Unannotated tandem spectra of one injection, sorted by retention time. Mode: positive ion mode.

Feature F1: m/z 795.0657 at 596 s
         m/z    Intensity
    147.1010          163
    184.0745          999
    185.0711           81
    597.4813           83
    651.5322          258
    653.5336           96
    721.4699           98
    737.4557           93
    745.4683           96
    758.5661           99
    780.5508          677
    781.5543          322
    782.5640          131
    792.5668          143

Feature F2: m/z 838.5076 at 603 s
         m/z    Intensity
    115.1055           57
    146.9861          310
    184.0727          999
    185.0803           99
    193.1324           68
    575.4919           65
    629.5439           61
    721.4747          123
    776.4993           60
    776.5480           62
    780.5444          495
    781.4901           88
    781.5486           99
    835.5977          133

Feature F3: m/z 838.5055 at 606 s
         m/z    Intensity
     86.1053          100
    133.0878           98
    146.9831          167
    177.1231           52
    184.0726          999
    185.0748           75
    186.0786           55
    598.4808          100
    652.5226           63
    721.4731           71
    722.4812           94
    776.5811           72
    780.5462          239
    781.5555          120

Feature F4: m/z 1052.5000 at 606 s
         m/z    Intensity
     86.1007           71
    489.7291           46
    570.4744           55
    598.5296           48
    721.5002           52
    722.4740           67
    780.5504          999
    781.5524          427
    782.5647           89
    848.5392          106
    849.5320           77
    855.7217           49

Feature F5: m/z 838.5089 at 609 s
         m/z    Intensity
     86.1040          192
    135.1203           72
    146.9836          419
    184.0735          999
    185.0800          209
    597.4736          186
    598.5125           65
    721.4702          117
    722.4625          129
    780.5497          412
    781.5646          206
    782.5547          118
    834.5875          105
    836.6346           71

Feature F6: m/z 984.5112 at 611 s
         m/z    Intensity
    123.0427           38
    146.9798           36
    597.4820           51
    648.4297           38
    721.4860          104
    780.4326           56
    780.5522          999
    781.4875           53
    781.5570          558
    782.5558          125
    783.5500           41
    848.5404          231
    849.5415           80
    850.5398           41

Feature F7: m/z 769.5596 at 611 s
         m/z    Intensity
    146.9841           71
    164.0114          115
    184.0743          999
    185.0810          132
    203.1622           63
    303.1675           62
    707.5077           82
    725.4968           57
    758.5644          623
    759.5773          253
    760.5611           97
    766.5636          145
    767.5771          103
    767.6275           60

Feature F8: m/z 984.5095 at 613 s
         m/z    Intensity
    133.0920           47
    262.2142           44
    419.2220           42
    597.4755           42
    721.4772          147
    722.4865           54
    780.5511          999
    781.4384           51
    781.4752           45
    781.5594          420
    782.5611           87
    783.5953           50
    848.5372          147
    849.5552          111

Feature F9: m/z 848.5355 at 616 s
         m/z    Intensity
    146.9831          167
    184.0789           30
    575.5052           35
    597.4837          211
    598.4890           78
    599.4872           30
    721.4739          304
    722.4731          155
    723.4741           29
    780.4473           42
    780.5481          999
    781.5499          508
    782.5535          133
    783.5746           40

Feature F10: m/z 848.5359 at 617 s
         m/z    Intensity
     86.1009           36
    146.9837          139
    575.5026           50
    597.4849          155
    598.4812           64
    721.4788          302
    722.4808           93
    723.4834           47
    780.5493          999
    781.5544          388
    782.5590          128
    848.5372           37

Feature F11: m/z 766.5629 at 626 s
         m/z    Intensity
     80.0625           52
    120.9704           70
    141.0992           56
    146.9822          153
    164.0040          103
    184.0747          999
    191.1325           58
    213.1057           45
    598.4825           79
    627.5352           70
    707.4886           65
    721.4830           63
    722.4559           57
    758.5779           57

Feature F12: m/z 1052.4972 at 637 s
         m/z    Intensity
    123.0411           49
    138.0629           51
    226.9500           94
    321.1922           49
    354.1455           42
    362.9376           52
    383.1493           40
    721.4712          170
    722.4732           60
    780.5522          999
    781.4875           67
    781.5457          472
    782.5621          189
    848.5334          118

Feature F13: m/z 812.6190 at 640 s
         m/z    Intensity
    111.0807           64
    146.9835          112
    149.9989           57
    184.0740          999
    185.0738          121
    191.1318           47
    467.2494           63
    592.3130           45
    721.4816           49
    780.5530           65
    781.5523           67
    808.5207           42
    808.5887           43
    812.6116           46

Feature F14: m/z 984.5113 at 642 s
         m/z    Intensity
    191.1279           48
    226.9462           30
    249.0761           37
    328.1989           28
    721.4678           84
    722.4836           47
    780.4600           54
    780.5471          999
    781.5541          412
    782.5522           65
    783.5617           27
    848.4791           46
    848.5343          139
    849.5266           56

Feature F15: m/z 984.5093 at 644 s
         m/z    Intensity
    140.0747           33
    146.9813           94
    226.9605           50
    322.2442           40
    333.0796           39
    721.4720          116
    780.4608           43
    780.5531          999
    781.5546          547
    782.5775          108
    784.5605           40
    848.5316          249
    849.5473           91
    850.5366           41

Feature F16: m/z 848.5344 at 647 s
         m/z    Intensity
     86.1030           47
    146.9838          216
    575.4943           53
    576.5042           38
    597.4863          202
    598.4850           96
    721.4800          319
    722.4718          173
    723.4910           21
    780.5500          999
    781.4725           23
    781.5550          497
    782.5663          113
    848.5377           60

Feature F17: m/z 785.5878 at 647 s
         m/z    Intensity
     86.1034           22
    146.9822          185
    184.0742          999
    185.0791           44
    576.5091           35
    598.4861          103
    599.4961           50
    722.4785           71
    723.4869           46
    781.5555           81
    782.5568           84
    783.5711           30

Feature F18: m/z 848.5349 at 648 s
         m/z    Intensity
     86.0966           34
    146.9834          271
    575.5087           55
    597.4846          274
    598.4913          105
    600.5040           24
    721.4761          367
    722.4843          117
    723.4858           34
    724.4659           27
    780.5508          999
    781.5538          468
    782.5603           98
    783.5542           30

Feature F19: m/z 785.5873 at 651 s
         m/z    Intensity
     86.0983           47
    146.9836          210
    184.0731          999
    185.0783           46
    232.9084           33
    576.4936           44
    577.5044           43
    598.4813          147
    599.4869           60
    722.4889           57
    723.4825           54
    781.5454          119
    782.5484           94
    783.5391           34

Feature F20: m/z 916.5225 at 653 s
         m/z    Intensity
     86.1018           39
     89.0641           31
    146.9837          138
    226.9510           80
    597.4910          122
    598.4782           37
    598.5095           43
    721.4778          421
    722.4842          131
    780.3987           34
    780.5563          999
    781.5606          577
    782.5628           74
    783.5466           56

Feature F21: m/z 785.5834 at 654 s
         m/z    Intensity
    146.9847          189
    184.0752          999
    185.0805          104
    576.5048           60
    578.5138           28
    598.4887           97
    599.4952           55
    721.4876           26
    722.4638           32
    723.4775          103
    781.5661          118
    782.5596           93
    783.5738           38
    785.5826           24

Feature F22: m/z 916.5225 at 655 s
         m/z    Intensity
     86.1023           63
    146.9851          226
    226.9476           38
    597.4868          168
    598.4775           51
    599.4987           30
    721.4756          303
    722.4716          110
    723.4861           36
    780.5483          999
    781.5527          436
    782.5445          123
    848.5310           44
    851.6949           46

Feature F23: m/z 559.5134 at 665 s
         m/z    Intensity
     95.0886           72
    158.9658           68
    176.0640          101
    180.0847           78
    189.0928           55
    201.1089           56
    214.9958           56
    223.1122           64
    227.1344           55
    251.1260           92
    290.1004           54
    492.2893           72
    557.4860          117
    559.5091          999

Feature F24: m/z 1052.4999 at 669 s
         m/z    Intensity
    158.9687          132
    226.9537          237
    295.2131           61
    320.9530           58
    453.2169           54
    467.2628           64
    598.4568           62
    722.4650           61
    780.5502          999
    781.5493          380
    782.4811           64
    782.5524          131
    848.5242          222
    849.5480           83

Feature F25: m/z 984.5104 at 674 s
         m/z    Intensity
    111.1208           64
    233.1362           37
    489.2722           41
    597.4699           48
    721.4698          115
    722.4777           99
    780.5469          999
    781.5447          547
    782.5533           64
    807.5798           43
    848.5249          238
    849.5312          155
    850.5454           76
    912.6266           44

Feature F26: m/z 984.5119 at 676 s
         m/z    Intensity
     86.1002           42
    177.0906           45
    311.1475           42
    597.4860           61
    721.4643          115
    722.4724           61
    780.4163           45
    780.5455          999
    781.5521          404
    782.5720           92
    848.5258          104
    849.5579           41
    850.5311           53
    851.7048           57

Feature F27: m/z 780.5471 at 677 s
         m/z    Intensity
     86.1005           93
    146.9829          999
    164.9927           41
    184.0728          238
    465.2334           65
    575.4972          244
    576.5013          109
    577.5095           40
    597.4811          619
    598.4832          212
    599.4846           42
    721.4733          453
    722.4777          183
    780.5450          542

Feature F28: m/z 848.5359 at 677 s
         m/z    Intensity
    146.9843          153
    226.9501           48
    575.4985           52
    576.5149           27
    597.4794          201
    598.4838           99
    721.4720          304
    722.4717          143
    723.4734           32
    780.5430          999
    781.5483          510
    782.5519          161
    783.5560           63
    848.5334           47

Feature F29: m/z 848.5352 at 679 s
         m/z    Intensity
     86.1010          106
    146.9822          269
    575.4987           57
    576.5040           53
    597.4793          245
    598.4761          102
    721.3997           30
    721.4768          378
    722.4808          115
    723.4816           65
    780.5439          999
    781.5532          390
    782.4755           32
    782.5607          152

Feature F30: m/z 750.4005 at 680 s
         m/z    Intensity
    158.9697           44
    226.9503           52
    237.1089           58
    267.1153           48
    321.0944           44
    337.1666           47
    395.1907           47
    407.2079           47
    695.4792           47
    709.3767          999
    710.3811          402
    711.3745          491
    712.3798          105
    713.3836           61

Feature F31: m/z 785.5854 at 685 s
         m/z    Intensity
    132.1091           31
    146.9849          400
    184.0740          999
    185.0763           49
    576.4959           30
    577.5079           45
    598.4893          107
    599.4798           90
    722.4811           35
    723.4806           44
    781.5410           66
    782.5525          145
    783.5124           41
    783.5564           69

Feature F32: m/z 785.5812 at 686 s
         m/z    Intensity
    146.9839          421
    184.0729          999
    185.0770          135
    186.0769           67
    311.1813           58
    466.2439           59
    576.5023           81
    598.4962          148
    599.4823          150
    722.4645           90
    723.4844          118
    781.5463          217
    782.5546          110
    783.5534           52

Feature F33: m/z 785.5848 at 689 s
         m/z    Intensity
     86.1042           37
    146.9836          377
    147.9856           43
    184.0747          999
    185.0756           44
    576.5015           50
    577.5046           39
    598.4816          145
    599.4991           99
    600.4918           53
    722.4697          136
    723.4753           67
    781.5538           86
    782.5512          122

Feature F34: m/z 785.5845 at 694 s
         m/z    Intensity
     86.0999           28
    146.9830          159
    184.0744          999
    185.0766           42
    576.5017           33
    577.5119           29
    597.4958           29
    598.4888          112
    599.4858           55
    722.4843           53
    723.4938           40
    781.5528           84
    782.5569          139
    783.5633           54

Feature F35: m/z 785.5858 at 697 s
         m/z    Intensity
    146.9840          308
    147.9867           48
    164.9954           45
    184.0748          999
    185.0776           57
    576.5104           53
    577.5046           55
    598.4975           96
    599.4880           86
    722.4818          102
    723.4869           82
    724.4854           43
    781.5535           80
    782.5684          124

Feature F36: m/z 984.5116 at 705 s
         m/z    Intensity
    197.0793           41
    208.1385           41
    268.1192           43
    319.1400           44
    598.4918           48
    721.4821          193
    722.4771          132
    780.5505          999
    781.5521          507
    782.5535          200
    784.6021           66
    848.5364          302
    849.5786           41
    851.7113           59

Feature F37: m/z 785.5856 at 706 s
         m/z    Intensity
    146.9838          264
    147.9892           38
    184.0742          999
    185.0760           59
    576.5061           39
    598.4834          118
    599.4775           41
    599.5035           39
    645.4750           36
    722.4791           62
    723.4817           87
    724.4958           36
    781.5496           98
    782.5624           75

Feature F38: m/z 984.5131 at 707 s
         m/z    Intensity
     89.0658           34
    146.9813           63
    237.1042           45
    321.1606           34
    323.1417           72
    597.4888           59
    721.4572           69
    722.4716           47
    780.5511          999
    781.5567          481
    782.5565          143
    848.5311          138
    849.5312           58
    852.6854           38

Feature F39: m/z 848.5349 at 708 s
         m/z    Intensity
    146.9828          147
    575.5034           35
    597.4830          164
    598.4894           77
    721.4772          281
    722.4897          112
    780.4664           22
    780.5492          999
    781.5546          423
    782.5552          130

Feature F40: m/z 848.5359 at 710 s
         m/z    Intensity
     86.0978           40
    146.9850          194
    575.5021           48
    597.4805          229
    598.4839          102
    599.4887           26
    721.4757          281
    722.4772          127
    723.4805           48
    778.5333           26
    780.5488          999
    781.5552          450
    782.5568          134
    848.5306           30

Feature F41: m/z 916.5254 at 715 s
         m/z    Intensity
     86.1013           76
    146.9832          135
    251.1237          158
    253.1454           43
    307.1254           37
    575.4994           35
    597.4806          130
    721.4734          268
    722.4659          116
    780.5478          999
    781.5516          360
    782.5532           82
    784.0354           36
    848.5173           46

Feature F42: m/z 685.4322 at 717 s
         m/z    Intensity
    685.4334          999

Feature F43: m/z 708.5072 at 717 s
         m/z    Intensity
    341.2023           48
    439.1943           60
    495.2625          548
    496.2643          240
    551.3276          908
    552.3318          370
    553.3364           53
    607.3885          999
    608.3900          438
    609.3958           81
    663.3891           52
    663.4523          874
    664.4548          385
    665.4592          109

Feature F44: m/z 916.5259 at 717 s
         m/z    Intensity
     86.1037           70
    146.9810           91
    251.1220          269
    252.1253          129
    253.1059           63
    253.1314           69
    598.4801          123
    685.4401           48
    721.4656          137
    722.4647           96
    780.5510          999
    781.5497          470
    782.5647          150
    851.7599           63

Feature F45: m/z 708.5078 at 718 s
         m/z    Intensity
    341.2039           37
    439.2072           56
    495.2612          733
    496.2693          129
    551.3272          999
    552.3273          378
    553.3326          104
    607.3893          881
    608.3923          399
    609.3817           48
    609.4148           49
    663.4491          713
    664.4533          386
    665.4586           76

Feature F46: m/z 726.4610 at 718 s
         m/z    Intensity
    685.4304          999
    686.4334          472
    687.4354          106
    688.4473           23

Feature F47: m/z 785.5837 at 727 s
         m/z    Intensity
    146.9828          196
    147.9879           53
    148.9845           43
    184.0739          999
    575.5097           39
    576.5139           95
    577.5032           79
    598.4930          175
    599.4857           98
    722.4924           72
    723.4752           98
    781.5497          116
    782.5461          158
    783.5675           39

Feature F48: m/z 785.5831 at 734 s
         m/z    Intensity
    146.9830          261
    147.9873           62
    184.0735          999
    185.0816           49
    186.0820           38
    575.4884           55
    576.5015           38
    597.4841           37
    598.4835           75
    599.4864           64
    599.5282           40
    722.4775           79
    781.5525          101
    782.5479           71

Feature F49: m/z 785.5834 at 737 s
         m/z    Intensity
     86.1004           93
    146.9831          306
    147.9867           47
    184.0729          999
    185.0701           64
    240.2430           39
    576.5211           32
    597.4665           48
    598.4839          175
    599.4803          112
    722.4855           95
    723.4837           97
    781.5582          121
    782.5615           85

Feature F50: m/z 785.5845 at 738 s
         m/z    Intensity
    146.9825          393
    164.9933           49
    184.0368           40
    184.0731          999
    185.0764           78
    576.5003           62
    577.5107           63
    598.4831          134
    599.4933          109
    722.4744           83
    723.4753           99
    724.4799           50
    781.5560          172
    782.5388           94

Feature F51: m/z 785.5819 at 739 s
         m/z    Intensity
    125.0031           39
    146.9830          356
    184.0735          999
    185.0781           69
    575.5035           34
    576.5007           91
    577.5132           55
    597.4851           45
    598.4808          159
    599.4880           66
    600.4963           42
    722.4791           45
    781.5458           84
    782.5482           61

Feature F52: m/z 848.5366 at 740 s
         m/z    Intensity
     86.1017           49
    146.9825          122
    164.9905           26
    321.1473           25
    597.4880          136
    598.4832          109
    721.4738          345
    722.4796           90
    780.4536           26
    780.5443          999
    781.5523          337
    782.5496          101
    783.5500           33
    848.5275           24

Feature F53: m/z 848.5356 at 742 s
         m/z    Intensity
    146.9825          268
    164.9950           32
    575.5002           71
    597.4821          160
    598.4808           69
    599.4843           38
    721.3968           30
    721.4727          336
    722.4855          158
    723.4805           36
    780.5467          999
    781.5476          474
    782.5497          159
    848.5324           32

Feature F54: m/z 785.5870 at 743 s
         m/z    Intensity
    146.9838          274
    148.9898           40
    184.0730          999
    576.5045           57
    577.5008           37
    598.4871           62
    599.4897           81
    722.4716           92
    723.4886           90
    724.5052           35
    781.5079           35
    781.5565           92
    782.5498          110
    783.5579           57

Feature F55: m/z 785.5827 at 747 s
         m/z    Intensity
     86.0862           33
    146.9822          267
    184.0735          999
    185.0621           41
    465.2545           37
    577.4865           36
    598.4797           92
    599.4902           64
    600.4813           38
    722.4717          109
    723.4740           73
    781.5397           91
    782.5467          102
    783.5444           38

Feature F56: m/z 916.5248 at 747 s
         m/z    Intensity
    146.9832          132
    251.1302           46
    253.1017           39
    259.1799           40
    597.4810          120
    598.4733           62
    721.4766          213
    722.4766          132
    780.4455           36
    780.5433          999
    781.5505          362
    782.5398          109
    783.5551           41
    851.6984           41

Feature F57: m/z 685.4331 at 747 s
         m/z    Intensity
     90.9815           47
    135.0065           45
    180.0791           44
    193.0846           43
    195.0602           67
    207.1026          109
    235.1381           54
    267.1302           42
    317.2046          497
    318.2071          101
    363.2124           46
    465.1261           47
    608.2653           44
    685.4327          999

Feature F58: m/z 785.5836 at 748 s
         m/z    Intensity
    146.9837          236
    147.9877           27
    184.0736          999
    185.0758           93
    186.0793           55
    598.4860          115
    599.4777           89
    721.4737           28
    722.4826           89
    723.4806           82
    724.4868           49
    781.5568           81
    782.5516          128
    783.5471           37

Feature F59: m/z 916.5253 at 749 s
         m/z    Intensity
     86.1030           53
    146.9832          303
    166.0595           37
    511.2240           36
    575.5086           59
    597.4786          124
    598.4814           61
    721.4630          209
    722.4615           53
    780.5425          999
    781.4418           35
    781.5464          479
    782.5518          154
    783.5494           43

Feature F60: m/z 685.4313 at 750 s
         m/z    Intensity
    137.0586           61
    141.0984           54
    153.1332           49
    181.0349           39
    183.1399           42
    197.0831           59
    240.0955           40
    259.1212           39
    317.2032          691
    318.2091          133
    599.5374           41
    683.4364           86
    683.6155           43
    685.4301          999

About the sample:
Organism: Mus musculus
MS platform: maXis 4G
Sample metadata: material: esophagus; treatment: PLT bile acid gavage; extract: methanol-water (7:3)
Project: Bile acids gavage experiment
